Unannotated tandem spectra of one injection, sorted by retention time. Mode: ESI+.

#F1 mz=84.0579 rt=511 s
strong (>30%): 56.050 84.056
weak (<5%): 52.934 57.053

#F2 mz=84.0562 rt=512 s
strong (>30%): 56.050 84.056
medium (5-30%): 57.054
weak (<5%): 67.928

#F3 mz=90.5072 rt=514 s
strong (>30%): 72.081
medium (5-30%): 53.300 64.595 70.066
weak (<5%): 54.600

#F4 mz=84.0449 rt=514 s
strong (>30%): 84.045
medium (5-30%): 56.050

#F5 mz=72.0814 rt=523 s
strong (>30%): 72.081
medium (5-30%): 55.055 57.058
weak (<5%): 53.039 55.019 56.050 56.191 60.241

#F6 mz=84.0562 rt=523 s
strong (>30%): 56.050 84.056
medium (5-30%): 57.054

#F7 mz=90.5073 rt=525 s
strong (>30%): 72.081
medium (5-30%): 70.066
weak (<5%): 62.033 72.896

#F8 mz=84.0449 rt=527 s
strong (>30%): 84.045
medium (5-30%): 56.050 57.054

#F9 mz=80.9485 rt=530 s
strong (>30%): 54.035
medium (5-30%): 53.998 79.055 80.948

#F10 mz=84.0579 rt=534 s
strong (>30%): 56.050 84.056
medium (5-30%): 57.053

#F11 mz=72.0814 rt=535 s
strong (>30%): 55.055 72.081
medium (5-30%): 57.058
weak (<5%): 53.039 55.019 70.066

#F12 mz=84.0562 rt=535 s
strong (>30%): 56.050 84.056
medium (5-30%): 57.053

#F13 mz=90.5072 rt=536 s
strong (>30%): 72.081
medium (5-30%): 50.360 54.249
weak (<5%): 51.532

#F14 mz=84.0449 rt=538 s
strong (>30%): 56.050 84.045
medium (5-30%): 57.054
weak (<5%): 51.000

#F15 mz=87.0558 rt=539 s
strong (>30%): 70.066
medium (5-30%): 59.061 87.056

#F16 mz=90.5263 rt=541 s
strong (>30%): 72.081
medium (5-30%): 65.039
weak (<5%): 65.882

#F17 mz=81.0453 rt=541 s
strong (>30%): 54.035 81.045
medium (5-30%): 79.055

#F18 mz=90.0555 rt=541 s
strong (>30%): 72.081
medium (5-30%): 70.066 90.056
weak (<5%): 51.905 70.037

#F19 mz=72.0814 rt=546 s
strong (>30%): 55.055 72.081
medium (5-30%): 57.058
weak (<5%): 53.039 55.018 56.050

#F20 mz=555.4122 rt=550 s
strong (>30%): 391.281 555.412
medium (5-30%): 163.112 190.123 208.132 236.128 254.138 279.156 331.161 443.288
weak (<5%): 57.071 71.086 79.054 107.049 121.101 162.128 191.106 218.117

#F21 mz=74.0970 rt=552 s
strong (>30%): 74.097
medium (5-30%): 56.050
weak (<5%): 57.034 57.071

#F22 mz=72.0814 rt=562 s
strong (>30%): 55.055 72.081
medium (5-30%): 57.058
weak (<5%): 53.039 54.034 55.019 56.050 69.791

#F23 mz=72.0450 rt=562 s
strong (>30%): 55.055 57.058 72.045
medium (5-30%): 54.035 55.019
weak (<5%): 53.039

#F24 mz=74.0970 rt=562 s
strong (>30%): 74.097
medium (5-30%): 56.050
weak (<5%): 57.034 57.071

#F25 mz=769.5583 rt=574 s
strong (>30%): 242.154 288.158 334.164 352.174 408.237
medium (5-30%): 107.049 159.080 197.133 215.142 243.138 260.165 261.147 270.149 306.169 316.154 421.256
weak (<5%): 187.075 226.122

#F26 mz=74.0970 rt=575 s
strong (>30%): 56.050 74.097
weak (<5%): 57.034 57.071

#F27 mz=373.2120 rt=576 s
strong (>30%): 344.172 373.215
medium (5-30%): 358.189
weak (<5%): 73.045 274.183 319.024 346.970

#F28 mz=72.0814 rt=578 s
strong (>30%): 55.055 72.081
medium (5-30%): 57.058
weak (<5%): 53.039 54.035 55.019 56.050 70.066

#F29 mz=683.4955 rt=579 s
strong (>30%): 308.148 519.365 683.496
medium (5-30%): 216.138 234.148 335.217 407.241
weak (<5%): 188.143 189.127 217.122 218.154 223.756 244.133 262.143 290.139 364.211 397.444 656.896

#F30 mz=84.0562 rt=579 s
strong (>30%): 56.050 57.054 84.056
weak (<5%): 67.030 67.055

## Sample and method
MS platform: Q Exactive Plus
Study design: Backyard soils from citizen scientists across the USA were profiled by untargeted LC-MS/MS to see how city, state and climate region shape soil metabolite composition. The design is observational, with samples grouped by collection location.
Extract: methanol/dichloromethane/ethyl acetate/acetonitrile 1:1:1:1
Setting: city: Oklahoma City
Material: backyard soil
State: OK
Method: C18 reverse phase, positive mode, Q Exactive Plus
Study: Universtiy of Oklahoma USA soils 2019
Keywords: soil, citizen science
Accession: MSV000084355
